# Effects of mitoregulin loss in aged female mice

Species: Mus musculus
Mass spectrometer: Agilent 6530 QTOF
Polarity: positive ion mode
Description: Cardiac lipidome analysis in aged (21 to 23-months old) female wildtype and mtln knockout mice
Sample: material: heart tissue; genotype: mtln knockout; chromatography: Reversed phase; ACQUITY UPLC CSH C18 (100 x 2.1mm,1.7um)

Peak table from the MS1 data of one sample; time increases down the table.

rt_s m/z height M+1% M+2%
101 378.295 2.3e3 - -
102 1279.777 2.0e4 75 31
102 294.207 1.2e4 26 -
102 364.284 3.2e3 - -
102 485.339 2.9e3 - -
102 368.313 1.9e3 - -
102 350.301 1.9e3 - -
103 414.228 1.1e4 - -
103 460.352 9.0e3 - -
103 538.494 6.4e3 - -
103 503.114 3.3e3 42 -
103 320.703 2.0e3 - -
103 443.376 1.9e3 - -
103 114.089 1.8e3 - -
104 459.355 2.4e4 - -
104 457.275 7.3e3 35 -
104 412.321 7.0e3 31 -
104 423.339 5.9e3 - -
104 536.328 4.7e3 77 -
104 682.952 2.8e3 - -
104 522.398 2.5e3 - -
104 449.257 2.2e3 - -
104 257.186 1.7e3 - -
104 422.326 1.7e4 - -
104 520.284 1.3e4 33 40
104 524.478 6.9e3 44 -
104 200.201 6.8e3 14 -
104 534.298 5.4e3 34 -
104 592.717 2.9e3 - -
104 506.273 2.1e3 - -
105 478.237 3.8e3 45 39
105 449.261 2.3e3 - -
105 455.638 2.3e3 - -
105 539.496 2.3e3 - -
105 394.519 2.1e3 - -
106 531.663 8.9e3 99 -
106 472.785 1.7e3 - -
106 305.168 1.2e4 19 -
106 796.989 1.1e4 98 -
106 591.851 2.4e3 81 -
